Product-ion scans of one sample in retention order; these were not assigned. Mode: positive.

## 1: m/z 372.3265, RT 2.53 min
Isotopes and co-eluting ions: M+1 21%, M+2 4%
Product m/z	abundance
85.031	100
372.325	18
60.082	7
313.250	6
211.210	3
144.107	3

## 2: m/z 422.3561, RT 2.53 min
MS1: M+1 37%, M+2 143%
Product m/z	abundance
85.031	100
372.325	46
422.358	43
313.250	23
125.003	15
60.080	14
184.081	9
86.101	8
144.110	6
179.111	6
71.088	4
95.090	4
98.988	4
111.121	4
211.218	4
223.142	4
229.231	4

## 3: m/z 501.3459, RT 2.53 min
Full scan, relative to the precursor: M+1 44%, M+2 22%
Product m/z	abundance
122.073	100
422.364	37
380.274	35
457.210	9
82.946	4
86.096	4
126.044	4
138.914	4
148.859	4
179.104	4
184.090	4
210.019	4
263.884	4
309.978	4
371.170	4
385.201	4
390.057	4
413.186	4

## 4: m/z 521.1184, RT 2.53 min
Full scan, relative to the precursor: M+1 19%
Product m/z	abundance
136.065	100

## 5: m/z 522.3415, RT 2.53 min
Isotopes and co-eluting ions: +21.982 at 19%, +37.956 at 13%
Product m/z	abundance
136.065	100
184.079	64
137.069	39
86.097	7
112.895	7
289.049	7
391.671	7
41.937	3
88.010	3
104.115	3
125.008	3
138.158	3
157.106	3
163.045	3
267.106	3
278.057	3
281.117	3
310.906	3

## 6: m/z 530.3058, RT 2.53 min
Product m/z	abundance
471.306	100
103.044	21
389.286	21
119.091	16
122.073	16
136.065	16
91.057	11
104.108	11
113.131	11
123.075	11
137.070	11
149.027	11
192.077	11
231.775	11
522.426	11
522.532	11
57.035	5
71.085	5

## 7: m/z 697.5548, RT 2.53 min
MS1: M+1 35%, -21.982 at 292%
Product m/z	abundance
697.547	100
638.478	39
530.384	28
471.318	21
514.458	21
184.077	14
86.095	7
251.295	7
341.907	7
358.839	7
389.269	7
400.085	7
417.913	7
495.664	7
515.942	7
557.093	7
560.183	7
645.432	7

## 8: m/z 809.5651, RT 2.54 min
Product m/z	abundance
184.073	100
697.536	35
751.607	35
86.099	18
185.085	18
376.150	18
395.418	18
638.467	18
724.557	18
725.583	18
750.571	18
755.550	18
786.514	18
223.150	9
253.053	9
258.723	9
269.814	9
282.117	9

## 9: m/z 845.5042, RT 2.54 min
Product m/z	abundance
725.575	100
723.567	52
727.610	52
184.075	35
279.980	35
384.088	35
809.628	35
827.565	35
224.208	18
230.117	18
267.067	18
276.078	18
316.817	18
332.964	18
347.931	18
395.368	18
442.533	18
544.612	18

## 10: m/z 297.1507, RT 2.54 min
Product m/z	abundance
123.084	100
122.074	18
124.097	18
144.053	18
136.064	12
149.030	12
225.895	12
226.091	12
226.283	12
71.087	6
73.044	6
85.026	6
86.066	6
115.021	6
121.084	6
152.091	6
154.054	6
160.030	6

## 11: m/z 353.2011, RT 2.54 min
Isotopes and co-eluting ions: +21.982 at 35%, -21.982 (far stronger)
Product m/z	abundance
275.218	100
136.067	22
57.071	15
353.199	15
89.993	7
115.007	7
123.081	7
124.076	7
162.140	7
238.160	7
283.180	7
314.039	7
335.102	7
336.059	7
220.960	6
227.870	6
230.152	6
231.245	6

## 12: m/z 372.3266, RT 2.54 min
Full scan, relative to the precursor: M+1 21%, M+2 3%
Product m/z	abundance
85.031	100
372.322	16
60.082	9
313.250	4
211.210	3

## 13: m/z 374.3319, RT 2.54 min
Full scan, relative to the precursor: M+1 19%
Product m/z	abundance
85.030	100
372.320	44
86.032	13
313.248	10
60.084	9
87.036	6
211.216	6
136.064	4
229.223	4
57.070	2
61.087	2
67.056	2
71.089	2
95.086	2
131.065	2
144.107	2
145.102	2
283.031	2

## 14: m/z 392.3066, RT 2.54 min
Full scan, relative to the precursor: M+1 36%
Product m/z	abundance
44.050	100
85.030	27
149.027	23
374.326	13
57.071	9
60.080	9
105.075	9
133.104	9
136.070	9
142.032	9
157.104	9
189.168	9
257.123	9
362.774	9
41.955	4
71.064	4
81.072	4
86.100	4

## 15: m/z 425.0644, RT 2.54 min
Product m/z	abundance
85.030	100
60.083	21
83.092	21
86.031	21
154.138	21
57.071	10
69.070	10
81.070	10
97.103	10
107.087	10
124.118	10
125.137	10
139.087	10
144.103	10
147.083	10
153.102	10
180.893	10
183.115	10

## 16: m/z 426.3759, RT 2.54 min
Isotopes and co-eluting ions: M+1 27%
Product m/z	abundance
85.031	100
426.374	98
60.082	16
367.301	6
144.107	5
265.261	3
247.250	2

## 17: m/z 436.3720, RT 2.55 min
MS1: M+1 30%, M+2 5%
Product m/z	abundance
436.374	100
426.377	42
125.005	24
86.099	21
184.081	16
85.031	13
60.083	6
367.301	2
166.063	2
185.079	2
247.248	2
98.986	1
163.152	1
265.274	1
267.985	1
269.187	1

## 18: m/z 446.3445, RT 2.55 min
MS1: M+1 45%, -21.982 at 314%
Product m/z	abundance
436.379	100
446.341	38
85.030	13
125.003	13
184.077	13
60.082	8
86.101	8
119.088	8
96.923	5
120.942	5
144.103	5
171.124	5
67.059	3
93.074	3
95.090	3
98.916	3
107.086	3
109.106	3

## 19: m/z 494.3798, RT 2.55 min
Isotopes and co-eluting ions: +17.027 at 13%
Product m/z	abundance
494.385	100
104.111	14
240.105	11
446.341	11
476.375	11
44.049	8
184.077	8
322.362	8
340.370	8
436.280	8
80.949	6
86.099	6
125.009	6
136.064	6
339.295	6
398.948	6
420.336	6
48.011	3

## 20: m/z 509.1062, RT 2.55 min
Product m/z	abundance
104.111	100
509.105	62
86.097	37
181.031	37
105.114	28
125.003	28
166.064	28
240.105	28
248.070	28
494.385	28
184.079	19
241.112	19
314.042	19
368.293	19
463.087	19
481.126	19
482.104	19
58.051	9

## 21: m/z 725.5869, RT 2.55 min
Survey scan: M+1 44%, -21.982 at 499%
Product m/z	abundance
725.584	100
666.510	30
509.397	13
542.509	8
86.099	3
104.109	2
146.989	2
314.029	2
338.902	2
664.462	2
723.344	2
62.910	1
184.075	1
201.065	1
240.098	1
333.385	1
352.898	1
363.068	1

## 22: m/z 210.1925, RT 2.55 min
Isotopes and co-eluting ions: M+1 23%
Product m/z	abundance
59.051	100
41.042	40
74.934	40
150.065	40
164.116	40
70.067	20
71.979	20
84.058	20
88.082	20
94.068	20
123.009	20
137.054	20
149.084	20
42.962	17
47.966	17
138.041	17
139.961	17
141.109	17

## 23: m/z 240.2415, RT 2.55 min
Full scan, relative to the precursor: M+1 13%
Product m/z	abundance
240.238	100
98.976	67
108.055	67
122.088	67
45.032	33
57.070	33
67.055	33
69.066	33
80.943	33
81.070	33
87.026	33
88.123	33
91.096	33
109.103	33
120.076	33
121.078	33
138.110	33
141.099	33

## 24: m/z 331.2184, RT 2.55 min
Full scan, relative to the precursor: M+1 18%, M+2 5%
Product m/z	abundance
210.192	100
268.182	78
286.197	29
251.155	27
97.012	24
314.191	24
81.072	11
137.046	10
285.211	10
225.141	9
173.138	7
95.086	7
93.072	6
175.156	6
151.062	5
107.087	5
109.105	5
252.205	5

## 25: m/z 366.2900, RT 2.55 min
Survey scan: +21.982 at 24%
Product m/z	abundance
210.198	100
268.182	63
44.051	46
286.189	29
97.012	16
109.105	16
240.186	16
251.152	16
285.206	16
314.198	16
331.215	16
80.949	11
81.072	11
95.088	11
107.086	11
132.019	11
133.106	11
173.134	11

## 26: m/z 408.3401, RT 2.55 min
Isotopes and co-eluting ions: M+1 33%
Product m/z	abundance
408.341	100
125.003	38
184.077	35
86.099	26
60.080	12
166.070	3
45.033	1
71.076	1
98.991	1
208.099	1

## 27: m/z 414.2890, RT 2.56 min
Product m/z	abundance
85.029	100
408.341	52
279.104	21
60.084	21
355.291	19
371.241	13
86.099	11
136.065	9
144.108	8
184.079	6
71.085	5
125.006	5
253.266	5
271.273	5
57.036	3
109.099	3

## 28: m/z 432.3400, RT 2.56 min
Product m/z	abundance
432.337	100
184.077	41
125.005	28
86.097	26
414.376	16
60.083	8
85.026	6
71.076	4
81.069	4
82.946	4
95.088	4
109.102	4
136.062	4
137.072	4
144.103	4
166.066	4
279.106	4
355.286	4

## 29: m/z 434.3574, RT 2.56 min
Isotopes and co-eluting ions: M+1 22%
Product m/z	abundance
434.356	100
86.097	17
125.005	15
184.079	13
60.083	6
166.064	1
71.075	1
98.984	1

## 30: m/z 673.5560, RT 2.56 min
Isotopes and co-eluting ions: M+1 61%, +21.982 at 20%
Product m/z	abundance
508.395	100
184.079	71
673.549	8
104.109	7
240.105	4
60.082	2
124.998	2
315.053	2
655.548	2

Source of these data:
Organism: Homo sapiens
Mass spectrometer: ABI Sciex 6600 TripleTOF
Preparation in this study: Cells extracted with acetonitrile:methanol:water 2:2:1 with labeled internal standards, homogenized, sonicated, dried, reconstituted in 50% acetonitrile; HILIC (BEH Amide) UPLC with TripleTOF 6600 IDA, positive mode.
This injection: material: breast cancer cells; genotype: wild type; strain: MCF-7; chromatography: Reversed phase; ACQUITY UPLC BEH Amide (100 x 2.1mm,1.7um)
Project: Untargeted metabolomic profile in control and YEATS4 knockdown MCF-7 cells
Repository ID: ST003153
